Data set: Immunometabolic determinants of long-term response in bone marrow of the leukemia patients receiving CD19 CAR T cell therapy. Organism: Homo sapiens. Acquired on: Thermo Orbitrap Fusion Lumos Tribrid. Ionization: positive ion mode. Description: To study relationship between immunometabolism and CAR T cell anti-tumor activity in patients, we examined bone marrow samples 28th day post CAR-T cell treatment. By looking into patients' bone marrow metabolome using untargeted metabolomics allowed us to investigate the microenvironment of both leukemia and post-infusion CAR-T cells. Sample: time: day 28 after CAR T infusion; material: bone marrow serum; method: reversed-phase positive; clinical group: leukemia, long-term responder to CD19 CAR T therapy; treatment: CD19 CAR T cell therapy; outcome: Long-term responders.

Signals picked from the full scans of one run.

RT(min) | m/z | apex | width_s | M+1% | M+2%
7.45 | 722.0189 | 3.3e6 | 3 | - | -
7.45 | 882.0769 | 2.8e6 | 5 | - | -
7.45 | 1221.4130 | 1.9e6 | 4 | - | -
7.45 | 795.1614 | 1.1e6 | 4 | - | -
7.46 | 934.0811 | 5.5e6 | 3 | - | -
7.46 | 794.4220 | 5.4e6 | 3 | - | -
7.46 | 1058.4915 | 5.2e6 | 3 | - | -
7.46 | 794.1212 | 5.1e6 | 3 | - | -
7.46 | 882.1336 | 4.6e6 | 4 | 195 | -
7.46 | 992.2097 | 4.5e6 | 4 | 104 | -
7.46 | 933.9620 | 4.5e6 | 3 | - | -
7.46 | 756.3536 | 4.5e6 | 3 | 73 | -
7.46 | 722.2019 | 4.3e6 | 3 | - | -
7.46 | 1058.4234 | 4.0e6 | 3 | 107 | -
7.46 | 836.2854 | 3.9e6 | 2 | - | -
7.46 | 756.5921 | 3.9e6 | 3 | - | -
7.46 | 1058.8253 | 3.6e6 | 3 | - | -
7.46 | 835.7588 | 3.5e6 | 3 | - | -
7.46 | 882.6336 | 3.4e6 | 3 | - | -
7.46 | 794.4715 | 3.3e6 | 2 | - | -
7.46 | 722.0664 | 3.1e6 | 3 | - | -
7.46 | 1058.9586 | 3.0e6 | 4 | - | -
7.46 | 1134.0979 | 3.0e6 | 3 | - | -
7.46 | 933.9045 | 3.0e6 | 3 | - | -
7.46 | 1058.3585 | 2.9e6 | 2 | - | -
7.46 | 992.8370 | 2.7e6 | 3 | - | -
7.46 | 1221.1030 | 2.5e6 | 4 | - | -
7.46 | 934.5548 | 2.5e6 | 3 | - | -
7.46 | 1221.3350 | 2.5e6 | 3 | - | -
7.46 | 882.6905 | 2.2e6 | 3 | - | -
7.46 | 1221.4908 | 2.0e6 | 4 | - | -
7.46 | 722.1109 | 2.0e6 | 4 | - | -
7.46 | 881.4068 | 1.7e6 | 3 | - | -
7.46 | 721.9731 | 1.7e6 | 5 | - | -
7.46 | 995.1509 | 1.6e6 | 4 | - | -
7.46 | 756.2093 | 1.5e6 | 4 | - | -
7.46 | 721.9280 | 1.4e6 | 5 | - | -
7.47 | 178.2883 | 4.2e6 | 7 | - | -
7.47 | 1221.1803 | 3.8e6 | 2 | - | -
7.47 | 1134.3121 | 3.8e6 | 2 | - | -
7.47 | 992.2739 | 3.3e6 | 3 | 179 | -
7.47 | 884.5780 | 3.0e6 | 3 | - | -
7.47 | 882.7449 | 2.8e6 | 4 | - | -
7.47 | 722.2473 | 2.4e6 | 2 | - | -
7.47 | 1221.5656 | 1.9e6 | 2 | - | -
7.47 | 1323.0285 | 1.9e6 | 3 | - | -
7.47 | 936.7315 | 1.9e6 | 4 | - | -
7.47 | 884.6342 | 1.9e6 | 3 | - | -
7.47 | 936.6116 | 1.5e6 | 3 | - | -
7.47 | 1061.3587 | 1.4e6 | 3 | - | -
7.47 | 802.2740 | 9.7e5 | 3 | - | -
7.48 | 992.8995 | 1.6e6 | 4 | - | -
7.49 | 756.7332 | 1.9e6 | 4 | - | -
7.49 | 934.4928 | 1.8e6 | 4 | - | -
7.50 | 532.3693 | 3.0e6 | 5 | 31 | -
7.50 | 884.5210 | 1.4e6 | 3 | - | -
7.50 | 167.9770 | 1.0e6 | 21 | - | -
7.51 | 311.1652 | 8.9e5 | 20 | - | -
7.51 | 920.2105 | 2.1e6 | 3 | - | -
7.51 | 738.2890 | 2.0e6 | 3 | - | -
7.52 | 947.7951 | 5.1e6 | 4 | 46 | -
7.52 | 805.0602 | 5.1e6 | 4 | - | -
7.52 | 948.5107 | 5.1e6 | 4 | - | -
7.52 | 664.1598 | 5.0e6 | 4 | - | -
7.52 | 804.8093 | 4.2e6 | 3 | 50 | -
7.52 | 919.6377 | 4.2e6 | 3 | - | -
7.52 | 920.0676 | 3.7e6 | 4 | - | -
7.52 | 948.6537 | 3.4e6 | 3 | - | -
7.52 | 919.9243 | 3.3e6 | 4 | - | -
7.52 | 830.3237 | 3.0e6 | 4 | - | -
7.52 | 715.7211 | 3.0e6 | 3 | - | -
7.52 | 804.6836 | 2.9e6 | 3 | 146 | -
7.52 | 805.4363 | 2.5e6 | 2 | - | -
7.52 | 737.2863 | 2.1e6 | 3 | - | -
7.52 | 715.4981 | 1.8e6 | 3 | 106 | -
7.52 | 834.9497 | 1.5e6 | 3 | - | -
7.52 | 947.6519 | 1.4e6 | 4 | - | -
7.52 | 715.3868 | 1.2e6 | 4 | - | -
7.52 | 1105.4236 | 9.8e5 | 4 | 300 | -
7.53 | 663.8591 | 4.6e6 | 4 | 47 | -
7.53 | 919.7810 | 3.9e6 | 3 | - | -
7.53 | 663.7590 | 3.7e6 | 3 | 76 | -
7.53 | 715.6093 | 2.5e6 | 4 | - | -
7.53 | 919.4947 | 2.1e6 | 4 | - | -
7.53 | 715.9433 | 1.5e6 | 3 | - | -
7.53 | 920.3538 | 1.4e6 | 4 | - | -
7.53 | 1105.5918 | 1.4e6 | 3 | 233 | -
7.53 | 835.0741 | 1.4e6 | 6 | - | -
7.53 | 663.6574 | 1.2e6 | 3 | - | -
7.53 | 953.9413 | 1.2e6 | 3 | - | -
7.53 | 603.6911 | 1.0e6 | 4 | - | -
7.54 | 1346.9293 | 5.3e6 | 2 | - | -
7.54 | 1048.2811 | 2.7e6 | 2 | - | -
7.54 | 1096.5354 | 1.5e6 | 2 | - | -
7.54 | 834.8235 | 1.2e6 | 3 | - | -
7.55 | 1047.5019 | 5.5e6 | 3 | 131 | -
7.55 | 1346.6428 | 4.8e6 | 2 | - | -
7.55 | 1346.7871 | 4.8e6 | 3 | - | -
7.55 | 1179.0662 | 4.7e6 | 2 | - | -
7.55 | 1346.5002 | 3.6e6 | 3 | 34 | -
7.55 | 1347.2167 | 3.4e6 | 2 | - | -
7.55 | 1347.0732 | 3.3e6 | 3 | - | -
7.55 | 178.2907 | 3.3e6 | 3 | - | -
7.55 | 1047.3906 | 3.0e6 | 2 | 267 | -
7.55 | 1346.3571 | 2.4e6 | 3 | - | -
7.55 | 1178.0623 | 2.2e6 | 2 | - | -
7.55 | 576.3956 | 2.1e6 | 6 | 33 | -
7.55 | 603.6002 | 1.4e6 | 4 | - | -
7.55 | 742.1788 | 1.3e6 | 3 | - | -
7.55 | 1197.0723 | 1.2e6 | 3 | - | -
7.55 | 943.2546 | 1.0e6 | 3 | - | -
7.56 | 1387.9399 | 4.4e6 | 3 | 128 | -
7.56 | 1079.7348 | 4.4e6 | 3 | 303 | -
7.56 | 972.1622 | 3.3e6 | 2 | - | -
7.56 | 972.3636 | 2.9e6 | 2 | - | -
7.56 | 1206.3204 | 2.5e6 | 2 | - | -
7.56 | 1206.1972 | 2.2e6 | 2 | - | -
7.56 | 971.9626 | 2.1e6 | 2 | - | -
7.56 | 971.8641 | 1.4e6 | 2 | - | -
7.56 | 1221.1856 | 8.8e5 | 2 | - | -
7.57 | 1214.4494 | 5.0e6 | 3 | - | -
7.57 | 972.0626 | 3.3e6 | 2 | - | -
7.57 | 972.2639 | 2.5e6 | 2 | - | -
7.57 | 1206.0719 | 2.5e6 | 2 | - | -
7.57 | 1220.2026 | 1.9e6 | 3 | - | -
7.57 | 1219.8275 | 1.7e6 | 3 | - | -
7.57 | 1205.9459 | 1.6e6 | 3 | - | -
7.57 | 943.0546 | 1.5e6 | 3 | - | -
7.57 | 128.9507 | 1.2e6 | 30 | - | -
7.57 | 883.7878 | 7.7e5 | 5 | - | -
7.58 | 620.4217 | 1.9e6 | 5 | 37 | -
7.58 | 1220.0766 | 1.9e6 | 2 | - | -
7.58 | 1219.9507 | 1.2e6 | 4 | 124 | -
7.58 | 236.1841 | 8.1e5 | 21 | - | -
7.60 | 333.1446 | 3.0e6 | 2 | - | -
7.62 | 414.3063 | 1.4e6 | 6 | - | -
7.63 | 664.4482 | 1.3e6 | 6 | 42 | -
7.63 | 295.1521 | 7.7e5 | 7 | - | -
7.66 | 126.1364 | 8.5e5 | 21 | - | -
7.67 | 458.3326 | 2.6e6 | 6 | 22 | -
7.67 | 263.0297 | 1.6e6 | 2 | - | -
7.67 | 269.1568 | 1.3e6 | 24 | - | -
7.67 | 708.4742 | 1.1e6 | 5 | - | -
7.67 | 145.0352 | 1.1e6 | 118 | - | -
7.67 | 123.0804 | 9.5e5 | 20 | - | -
7.67 | 137.9873 | 8.9e5 | 20 | - | -
7.67 | 278.1386 | 7.8e5 | 4 | - | -
7.70 | 502.3588 | 2.9e6 | 7 | 26 | -
7.71 | 835.8634 | 1.1e6 | 5 | - | -
7.74 | 546.3851 | 3.3e6 | 6 | 31 | -
7.74 | 1276.7772 | 9.2e5 | 3 | - | -
7.75 | 271.1725 | 1.3e6 | 25 | - | -
7.76 | 178.2903 | 2.9e6 | 3 | - | -
7.77 | 1114.8041 | 3.0e6 | 3 | - | -
7.77 | 1486.4054 | 2.4e6 | 2 | 151 | -
7.77 | 1487.0716 | 2.3e6 | 3 | - | -
7.77 | 1272.0587 | 8.9e5 | 2 | - | -
7.78 | 1273.9194 | 3.4e6 | 3 | - | -
7.78 | 1486.7391 | 3.1e6 | 3 | - | -
7.78 | 590.4112 | 2.9e6 | 6 | 32 | -
7.78 | 1486.5707 | 2.9e6 | 2 | - | -
7.78 | 1280.2027 | 1.3e6 | 3 | - | -
7.78 | 318.1913 | 1.1e6 | 7 | - | -
7.79 | 363.2167 | 4.0e6 | 3 | - | -
7.79 | 626.3537 | 1.8e6 | 2 | - | -
7.79 | 414.3006 | 1.5e6 | 3 | - | -
7.80 | 439.1600 | 2.3e6 | 3 | - | -
7.80 | 474.1971 | 2.0e6 | 2 | - | -
7.80 | 635.4408 | 9.2e5 | 3 | - | -
7.80 | 323.1468 | 8.2e5 | 6 | - | -
7.81 | 1173.0153 | 2.6e6 | 2 | - | -
7.81 | 1172.8728 | 2.5e6 | 2 | - | -
7.81 | 1368.5224 | 2.3e6 | 2 | - | -
7.81 | 1172.7298 | 2.1e6 | 3 | - | -
7.81 | 1026.3900 | 2.0e6 | 3 | - | -
7.81 | 1026.2629 | 1.5e6 | 3 | - | -
7.81 | 111.0202 | 1.5e6 | 21 | - | -
7.81 | 1173.3017 | 1.4e6 | 3 | - | -
7.81 | 1172.5851 | 1.4e6 | 3 | - | -
7.82 | 682.3799 | 5.2e6 | 3 | - | -
7.82 | 246.2429 | 4.9e6 | 2 | - | -
7.82 | 139.9878 | 9.2e5 | 21 | - | -
7.83 | 1104.4407 | 5.5e6 | 3 | - | -
7.83 | 981.8366 | 4.4e6 | 3 | - | -
7.83 | 981.6117 | 4.3e6 | 4 | 95 | -
7.83 | 1104.6897 | 3.3e6 | 2 | - | -
7.83 | 634.4375 | 2.8e6 | 5 | - | -
7.83 | 1261.7873 | 1.8e6 | 3 | - | -
7.83 | 255.1775 | 1.1e6 | 20 | - | -
7.84 | 1104.0657 | 5.3e6 | 3 | 76 | -
7.84 | 981.7248 | 4.7e6 | 3 | - | -
7.86 | 1103.9384 | 3.2e6 | 3 | - | -
7.86 | 1093.5572 | 2.6e6 | 3 | - | -
7.87 | 1249.2067 | 4.8e6 | 3 | - | -
7.87 | 1093.0549 | 4.2e6 | 4 | - | -
7.87 | 1108.9365 | 4.2e6 | 2 | 121 | -
7.87 | 1109.0615 | 4.1e6 | 4 | 152 | -
7.87 | 971.9395 | 2.6e6 | 3 | - | -
7.87 | 1093.1819 | 3.3e6 | 3 | - | -
7.87 | 971.8298 | 3.3e6 | 4 | - | -
